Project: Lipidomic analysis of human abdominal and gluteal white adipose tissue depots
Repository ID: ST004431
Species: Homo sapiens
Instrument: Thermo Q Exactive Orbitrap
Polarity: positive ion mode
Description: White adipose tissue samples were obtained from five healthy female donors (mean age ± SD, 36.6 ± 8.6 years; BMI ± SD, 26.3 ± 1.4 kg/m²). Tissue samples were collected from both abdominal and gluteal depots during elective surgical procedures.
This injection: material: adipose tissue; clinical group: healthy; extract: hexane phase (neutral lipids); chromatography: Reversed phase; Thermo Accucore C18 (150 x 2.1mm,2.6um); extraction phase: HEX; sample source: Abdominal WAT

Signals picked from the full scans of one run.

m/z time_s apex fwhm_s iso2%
515.892 851 2.6e5 459 -
777.637 851 2.5e5 11 -
755.654 851 2.2e5 13 -
643.570 851 1.5e5 16 -
457.272 851 1.2e5 35 -
301.901 851 1.1e5 401 -
761.570 851 9.6e4 27 -
694.498 851 9.5e4 35 -
558.858 851 8.8e4 148 -
710.516 851 8.5e4 13 -
289.274 851 8.4e4 327 -
823.758 851 6.9e4 29 -
704.010 851 6.8e4 35 -
553.391 851 6.3e4 59 -
504.361 851 6.1e4 19 -
701.512 853 1.3e6 11 17
429.241 853 9.8e5 65 6
685.437 853 9.3e5 22 13
701.409 853 8.6e5 16 14
732.614 853 4.7e5 27 -
681.421 853 3.2e5 19 30
626.573 853 2.2e5 14 -
631.528 853 1.7e5 19 -
275.258 853 1.4e5 395 -
527.435 853 1.4e5 387 -
464.374 853 1.2e5 161 -
306.852 853 9.2e4 89 -
385.873 853 8.8e4 123 -
319.285 853 8.8e4 322 -
425.366 853 8.2e4 327 -
337.235 853 7.5e4 70 -
257.136 853 6.9e4 86 -
494.831 853 6.8e4 48 -
409.272 853 6.7e4 65 -
363.311 853 6.6e4 65 -
363.253 853 6.4e4 67 -
372.066 853 5.7e4 84 -
363.293 853 5.7e4 30 -
288.254 853 5.6e4 38 -
594.582 856 2.7e5 14 -
616.565 856 1.8e5 11 -
426.842 856 8.4e4 89 -
456.141 856 7.9e4 244 -
301.293 856 7.9e4 242 -
507.861 856 7.5e4 51 -
563.822 856 7.3e4 110 -
395.289 856 7.0e4 89 -
265.180 856 6.2e4 35 -
344.866 856 5.8e4 48 -
620.598 859 7.6e5 11 -
573.851 859 1.5e5 475 -
436.872 859 1.2e5 335 -
877.805 859 1.1e5 236 -
324.217 859 1.1e5 354 -
504.860 859 1.0e5 92 -
439.872 859 7.9e4 145 -
627.237 859 5.2e4 11 -
317.115 861 1.1e5 314 -
557.446 861 6.8e4 253 -
559.519 864 1.0e5 129 -
605.512 864 1.0e5 14 -
429.844 864 5.9e4 40 -
575.126 864 5.3e4 32 -
782.584 867 7.2e5 11 -
765.556 867 4.3e5 11 -
787.539 867 3.8e5 11 -
642.567 867 2.4e5 30 -
260.993 867 2.2e5 11 -
576.537 867 8.4e4 21 -
784.645 869 1.4e5 11 -
789.601 869 7.4e4 11 -
475.311 869 5.4e4 16 -
318.891 869 4.8e4 16 -
291.872 875 4.8e4 16 -
720.615 878 1.8e5 24 -
725.570 878 1.2e5 21 -
481.285 878 6.9e4 19 -
450.359 878 5.4e4 24 -
666.604 880 5.0e5 13 -
668.583 880 4.4e5 43 -
671.560 880 4.2e5 13 -
673.539 880 2.8e5 27 -
592.604 880 1.2e5 11 -
266.173 880 6.9e4 62 -
348.991 880 6.4e4 19 -
694.599 883 3.3e5 46 -
699.554 883 2.6e5 24 -
558.547 883 8.3e4 11 -
281.174 883 7.3e4 317 -
393.299 886 5.3e5 199 -
309.204 886 7.8e4 99 -
820.703 886 7.7e4 22 -
825.659 886 7.6e4 32 -
527.906 886 7.0e4 38 -
335.126 888 7.5e5 199 -
811.642 888 1.3e5 27 -
452.234 888 8.6e4 134 -
513.420 888 7.4e4 279 -
884.737 888 7.2e4 38 -
255.159 888 5.4e4 27 -
